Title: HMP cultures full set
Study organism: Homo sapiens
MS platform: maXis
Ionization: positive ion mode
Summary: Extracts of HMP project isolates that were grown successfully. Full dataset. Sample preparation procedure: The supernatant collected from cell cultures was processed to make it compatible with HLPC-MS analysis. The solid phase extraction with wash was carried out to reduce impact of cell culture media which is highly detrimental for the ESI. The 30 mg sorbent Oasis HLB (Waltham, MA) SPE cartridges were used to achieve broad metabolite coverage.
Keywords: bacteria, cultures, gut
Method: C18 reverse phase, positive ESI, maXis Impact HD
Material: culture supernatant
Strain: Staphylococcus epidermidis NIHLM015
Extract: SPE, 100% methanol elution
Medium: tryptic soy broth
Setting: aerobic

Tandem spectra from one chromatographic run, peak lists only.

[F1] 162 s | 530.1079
[
1. 530.1078 18%
2. 399.0593 4%
3. 376.0881 8%
4. 303.0439 2%
5. 302.0415 12%
6. 284.0367 3%
7. 274.0560 4%
8. 230.0737 12%
9. 229.0711 100%
10. 155.0219 18%
11. 127.0360 15%
12. 120.0322 5%
]

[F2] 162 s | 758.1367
[
1. 758.1368 86%
2. 756.1300 13%
3. 590.0996 8%
4. 589.0933 34%
5. 588.0927 76%
6. 530.1091 14%
7. 415.0857 9%
8. 387.0997 9%
9. 345.0612 16%
10. 344.0578 100%
11. 326.0914 9%
12. 245.0390 22%
13. 244.0411 10%
14. 229.0698 32%
15. 229.0342 23%
16. 227.0202 45%
17. 217.0532 35%
18. 199.0340 29%
19. 183.0452 8%
20. 171.0460 7%
21. 169.0312 9%
22. 141.0467 8%
]

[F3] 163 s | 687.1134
[
1. 685.1448 8%
2. 684.1539 8%
3. 535.0916 6%
4. 534.0498 10%
5. 441.1114 11%
6. 440.1101 35%
7. 312.0914 7%
8. 288.0258 12%
9. 230.0829 18%
10. 230.0375 8%
11. 229.0796 100%
12. 218.0161 7%
13. 217.0108 27%
14. 212.0329 19%
15. 189.0229 10%
16. 185.0309 12%
17. 183.0875 8%
18. 171.0166 9%
19. 167.0242 15%
20. 157.0411 7%
21. 120.0364 17%
22. 86.0614 10%
]

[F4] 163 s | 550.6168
[
1. 399.0753 3%
2. 366.1016 4%
3. 365.1011 18%
4. 360.0767 5%
5. 337.1157 15%
6. 326.1044 4%
7. 263.0535 11%
8. 252.0511 4%
9. 245.0473 9%
10. 235.0667 18%
11. 231.0394 12%
12. 230.0378 100%
13. 229.0786 3%
14. 217.0615 13%
15. 213.0170 10%
16. 183.0872 8%
17. 155.0271 14%
18. 136.0272 25%
19. 133.0139 4%
20. 120.0363 3%
21. 116.0272 3%
22. 86.0609 2%
]

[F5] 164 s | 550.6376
[
1. 399.0904 4%
2. 366.1174 4%
3. 365.1132 19%
4. 360.0905 5%
5. 337.1288 13%
6. 326.1134 5%
7. 263.0629 7%
8. 245.0577 8%
9. 240.1015 3%
10. 235.0766 11%
11. 231.0482 9%
12. 230.0467 100%
13. 217.0701 15%
14. 213.0250 9%
15. 183.0947 12%
16. 155.0334 21%
17. 136.0325 30%
18. 133.0173 3%
19. 127.0449 6%
20. 120.0427 5%
21. 116.0318 4%
22. 86.0648 3%
]

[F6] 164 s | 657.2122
[
1. 657.2127 13%
2. 460.1317 4%
3. 459.1297 13%
4. 395.1558 4%
5. 362.0902 2%
6. 361.0922 21%
7. 360.0905 100%
8. 298.1269 2%
9. 264.0696 5%
10. 263.0631 34%
11. 245.0422 4%
12. 229.0899 4%
13. 215.0781 3%
14. 199.0867 11%
15. 197.0717 4%
16. 183.0943 2%
17. 171.0975 8%
18. 169.0831 3%
19. 166.0359 2%
20. 126.0140 2%
21. 98.0257 3%
22. 86.0645 3%
]

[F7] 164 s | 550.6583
[
1. 365.1269 15%
2. 360.1025 4%
3. 337.1399 9%
4. 327.1312 3%
5. 326.1270 12%
6. 263.0742 10%
7. 252.0703 3%
8. 245.0654 8%
9. 235.0849 17%
10. 231.0575 8%
11. 230.0553 100%
12. 229.0951 5%
13. 217.0769 9%
14. 215.0832 5%
15. 213.0325 7%
16. 183.1002 8%
17. 155.0382 8%
18. 136.0373 18%
19. 133.0229 4%
20. 127.0510 4%
21. 116.0362 5%
22. 86.0688 4%
]

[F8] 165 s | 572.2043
[
1. 572.2041 79%
2. 569.6275 5%
3. 474.1599 28%
4. 473.1612 100%
5. 441.1369 5%
6. 377.1385 5%
7. 376.1319 23%
8. 360.1014 5%
9. 294.1094 9%
10. 279.1014 10%
11. 245.0661 15%
12. 229.0983 6%
13. 217.0807 21%
14. 197.0793 48%
15. 195.0635 6%
16. 187.0595 15%
17. 169.0887 28%
18. 126.0192 11%
19. 120.0459 26%
20. 116.0377 15%
21. 98.0300 8%
22. 86.0679 9%
]

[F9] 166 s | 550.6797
[
1. 365.1451 22%
2. 360.1089 12%
3. 337.1556 22%
4. 327.1547 11%
5. 326.1392 89%
6. 263.0841 19%
7. 245.0723 16%
8. 235.0942 12%
9. 231.0448 23%
10. 230.1073 13%
11. 230.0645 100%
12. 229.1041 49%
13. 217.0791 11%
14. 215.0944 21%
15. 213.0395 11%
16. 211.0975 27%
17. 200.0988 12%
18. 183.1087 25%
19. 155.0828 11%
20. 155.0451 19%
21. 136.0421 18%
22. 86.0718 14%
]

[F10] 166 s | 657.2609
[
1. 657.2581 12%
2. 499.1986 4%
3. 489.1331 5%
4. 459.1655 11%
5. 376.1481 4%
6. 362.1124 5%
7. 361.1153 23%
8. 360.1168 100%
9. 344.1086 4%
10. 298.1464 8%
11. 264.0865 9%
12. 263.0850 41%
13. 245.0633 7%
14. 230.0663 5%
15. 229.1006 6%
16. 201.0778 5%
17. 199.1003 12%
18. 195.0678 7%
19. 183.1081 4%
20. 171.1119 12%
21. 116.0415 9%
22. 86.0745 4%
]

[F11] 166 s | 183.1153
[
1. 183.1143 48%
2. 178.2034 2%
3. 177.9478 3%
4. 161.0757 2%
5. 159.9412 4%
6. 157.1110 16%
7. 156.1071 100%
8. 155.0836 3%
9. 147.0840 3%
10. 143.0600 3%
11. 137.0680 2%
12. 131.9457 3%
13. 111.9210 2%
14. 97.0083 2%
15. 93.0226 2%
16. 85.0418 11%
]

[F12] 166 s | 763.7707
[
1. 657.2108 4%
2. 656.2184 12%
3. 609.2332 5%
4. 365.1587 7%
5. 360.1300 6%
6. 337.1650 15%
7. 326.1516 8%
8. 263.0932 8%
9. 252.0908 5%
10. 245.0885 21%
11. 244.0861 100%
12. 235.1012 5%
13. 230.0763 5%
14. 227.0619 6%
15. 217.0952 10%
16. 211.1097 3%
17. 183.1155 8%
18. 155.0526 9%
19. 147.0462 12%
20. 136.0474 8%
21. 120.0542 4%
22. 86.0742 7%
]

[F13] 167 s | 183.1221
[
1. 183.1210 30%
2. 161.0757 5%
3. 159.9445 2%
4. 157.1174 11%
5. 156.1139 100%
]

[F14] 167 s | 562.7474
[
1. 455.2040 25%
2. 427.2194 14%
3. 405.1581 19%
4. 345.1398 15%
5. 344.1360 100%
6. 342.1360 40%
7. 326.1273 16%
8. 292.1277 22%
9. 246.0844 13%
10. 245.0812 85%
11. 229.0886 17%
12. 227.0695 43%
13. 217.1030 32%
14. 199.1150 62%
15. 199.0788 28%
16. 195.0857 14%
17. 171.1231 88%
18. 126.0323 20%
19. 120.0598 34%
20. 118.0657 41%
21. 101.0507 14%
22. 84.0250 13%
]

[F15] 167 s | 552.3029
[
1. 552.3036 82%
2. 440.2382 3%
3. 439.2347 10%
4. 421.2286 2%
5. 343.1962 2%
6. 342.1917 11%
7. 326.1647 7%
8. 325.1830 4%
9. 324.1857 24%
10. 296.1929 3%
11. 230.1245 10%
12. 230.0820 2%
13. 229.1227 100%
14. 215.1080 5%
15. 212.1205 3%
16. 211.1147 30%
17. 183.1226 28%
18. 116.0487 3%
19. 98.0399 2%
20. 86.0773 16%
]

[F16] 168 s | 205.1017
[
1. 205.1030 100%
2. 191.0006 9%
3. 182.1138 22%
4. 180.1021 9%
5. 179.0945 12%
6. 178.0956 46%
7. 178.0599 12%
8. 146.0402 11%
9. 118.0449 9%
]

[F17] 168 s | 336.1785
[
1. 314.1567 11%
2. 296.1716 13%
3. 294.1519 8%
4. 279.1456 8%
5. 245.1036 6%
6. 217.1115 9%
7. 199.1232 19%
8. 197.1072 7%
9. 196.0956 2%
10. 195.0929 18%
11. 183.1111 24%
12. 182.0952 2%
13. 171.1299 31%
14. 169.1139 6%
15. 167.0983 8%
16. 135.0893 2%
17. 132.0849 44%
18. 126.0373 9%
19. 121.0675 10%
20. 120.0640 100%
21. 98.0432 13%
22. 86.0806 55%
]

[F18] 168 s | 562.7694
[
1. 472.2476 22%
2. 456.2200 18%
3. 455.2198 39%
4. 405.1750 25%
5. 361.1671 23%
6. 344.1491 89%
7. 342.1512 44%
8. 340.6590 34%
9. 292.1396 29%
10. 245.0926 100%
11. 229.1326 25%
12. 227.0799 50%
13. 217.1099 53%
14. 200.1283 19%
15. 199.1243 84%
16. 199.0858 34%
17. 195.0935 27%
18. 171.1304 92%
19. 120.0649 53%
20. 118.0706 34%
21. 86.0809 19%
22. 84.0296 37%
]

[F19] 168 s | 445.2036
[
1. 400.1695 13%
2. 399.1669 34%
3. 384.1957 13%
4. 383.1931 89%
5. 360.1550 7%
6. 286.1459 13%
7. 264.1143 6%
8. 263.1163 16%
9. 246.1045 8%
10. 245.1023 18%
11. 236.1253 10%
12. 235.1198 71%
13. 230.1357 8%
14. 229.1324 72%
15. 218.1140 6%
16. 217.1076 24%
17. 155.0620 21%
18. 137.0625 13%
19. 136.0585 100%
20. 127.0679 9%
21. 120.0626 12%
22. 86.0806 15%
]

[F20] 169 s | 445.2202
[
1. 400.1855 8%
2. 399.1803 42%
3. 383.2069 100%
4. 376.1676 7%
5. 360.1702 7%
6. 286.1580 20%
7. 263.1228 26%
8. 246.1051 8%
9. 245.1103 36%
10. 235.1290 64%
11. 230.1400 7%
12. 229.1404 72%
13. 217.1219 18%
14. 183.1334 7%
15. 155.0690 26%
16. 137.0651 10%
17. 136.0636 100%
18. 127.0749 10%
19. 120.0689 7%
20. 116.0596 10%
21. 91.0413 12%
22. 86.0851 15%
]

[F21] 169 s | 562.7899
[
1. 455.2458 19%
2. 362.1784 18%
3. 361.1815 25%
4. 344.1570 32%
5. 342.1505 21%
6. 264.1263 17%
7. 245.1073 33%
8. 244.1143 20%
9. 229.1390 100%
10. 229.1120 16%
11. 227.0871 29%
12. 217.1213 22%
13. 208.0821 16%
14. 200.1237 19%
15. 199.1263 17%
16. 199.0931 23%
17. 171.1366 47%
18. 136.0628 35%
19. 120.0699 42%
20. 118.0744 24%
21. 110.0575 16%
22. 86.0848 29%
]

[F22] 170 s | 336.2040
[
1. 314.1787 12%
2. 296.1915 28%
3. 294.1766 6%
4. 279.1657 4%
5. 245.1217 13%
6. 229.1503 5%
7. 213.1555 4%
8. 212.1006 5%
9. 200.1381 5%
10. 199.1355 19%
11. 197.1226 7%
12. 195.1081 10%
13. 184.0935 4%
14. 183.1241 23%
15. 179.1556 5%
16. 172.1444 5%
17. 171.1413 21%
18. 132.0974 16%
19. 121.0768 17%
20. 120.0733 100%
21. 103.0481 10%
22. 86.0869 44%
]

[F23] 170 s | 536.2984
[
1. 490.2620 2%
2. 489.2677 3%
3. 444.2035 2%
4. 362.1160 2%
5. 327.2051 20%
6. 326.2474 3%
7. 326.2019 100%
8. 308.1496 5%
9. 244.1215 4%
10. 230.1547 3%
11. 229.1505 35%
12. 215.1351 8%
13. 201.1127 2%
14. 200.1322 2%
15. 195.1030 5%
16. 194.1118 2%
17. 183.1465 2%
18. 183.1083 3%
19. 126.0476 4%
20. 120.0786 3%
21. 116.0633 5%
22. 86.0876 5%
]

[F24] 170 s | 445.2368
[
1. 406.2598 16%
2. 383.2176 63%
3. 297.1192 14%
4. 286.1746 20%
5. 263.1333 29%
6. 245.1267 26%
7. 235.1385 21%
8. 229.1519 100%
9. 217.1304 32%
10. 183.1426 26%
11. 180.0956 15%
12. 155.0726 30%
13. 136.0684 53%
14. 130.0505 16%
15. 127.0830 24%
16. 120.0728 14%
17. 118.0748 18%
18. 116.0628 14%
19. 110.0644 25%
20. 102.0480 20%
21. 86.0866 67%
22. 84.0702 16%
]

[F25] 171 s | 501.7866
[
1. 409.1904 7%
2. 408.1891 6%
3. 400.2049 6%
4. 399.1946 7%
5. 383.2263 44%
6. 342.1757 6%
7. 286.1696 19%
8. 245.1256 19%
9. 230.1545 12%
10. 229.1518 100%
11. 217.1321 18%
12. 215.1389 6%
13. 213.1560 43%
14. 211.1059 8%
15. 185.1618 44%
16. 183.1453 22%
17. 136.0705 27%
18. 127.0814 10%
19. 120.0762 12%
20. 119.0431 10%
21. 116.0619 8%
22. 86.0875 41%
]

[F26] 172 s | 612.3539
[
1. 583.3246 32%
2. 455.2643 18%
3. 345.1809 19%
4. 344.1806 90%
5. 342.1821 21%
6. 288.1517 41%
7. 287.1485 97%
8. 259.1510 39%
9. 245.1259 40%
10. 230.1102 25%
11. 229.1506 20%
12. 229.1148 25%
13. 227.1030 30%
14. 217.1312 32%
15. 199.1403 80%
16. 197.1234 21%
17. 195.1115 25%
18. 174.0614 100%
19. 171.1449 27%
20. 146.0683 19%
21. 120.0761 22%
22. 116.0646 47%
]

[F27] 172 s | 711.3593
[
1. 698.3856 18%
2. 673.3036 18%
3. 617.3208 27%
4. 542.2628 30%
5. 526.2673 26%
6. 442.7419 21%
7. 428.2137 100%
8. 391.2326 17%
9. 386.2005 17%
10. 331.1604 25%
11. 326.1991 25%
12. 323.1626 24%
13. 298.1736 18%
14. 230.1590 19%
15. 229.1563 33%
16. 226.1108 22%
17. 217.1306 24%
18. 199.1158 18%
19. 198.1207 17%
20. 181.0970 26%
21. 101.0661 19%
22. 86.0864 20%
]

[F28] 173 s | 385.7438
[
1. 342.1804 28%
2. 324.1912 17%
3. 314.1855 10%
4. 298.2100 11%
5. 296.1688 6%
6. 279.1675 8%
7. 253.1472 4%
8. 199.1411 33%
9. 198.1319 25%
10. 197.1233 7%
11. 195.1098 9%
12. 184.1344 31%
13. 172.1475 11%
14. 171.1452 37%
15. 169.1266 7%
16. 132.0983 42%
17. 126.0498 5%
18. 122.0562 5%
19. 120.0752 100%
20. 103.0476 6%
21. 98.0534 11%
22. 86.0875 36%
]

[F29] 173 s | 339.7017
[
1. 325.2353 18%
2. 325.2052 42%
3. 310.0133 11%
4. 249.1358 11%
5. 215.0444 13%
6. 213.1143 21%
7. 212.1425 11%
8. 212.1148 100%
9. 197.1080 15%
10. 195.0914 33%
11. 185.1044 30%
12. 183.0920 14%
13. 182.0970 13%
14. 172.1338 11%
15. 168.0599 11%
16. 167.0688 23%
17. 156.9696 11%
18. 139.0436 11%
19. 122.0893 10%
20. 121.0519 17%
21. 116.0637 48%
22. 86.0895 32%
]

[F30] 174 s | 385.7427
[
1. 343.1861 12%
2. 342.1854 29%
3. 332.1583 12%
4. 324.1618 13%
5. 317.6937 12%
6. 314.1726 21%
7. 298.2093 33%
8. 287.1970 14%
9. 279.1655 14%
10. 263.1409 11%
11. 199.1409 46%
12. 198.1357 23%
13. 197.1237 31%
14. 195.1096 15%
15. 184.1362 46%
16. 171.1444 72%
17. 169.1281 22%
18. 132.0975 69%
19. 121.0806 17%
20. 120.0753 100%
21. 110.0669 20%
22. 86.0880 68%
]
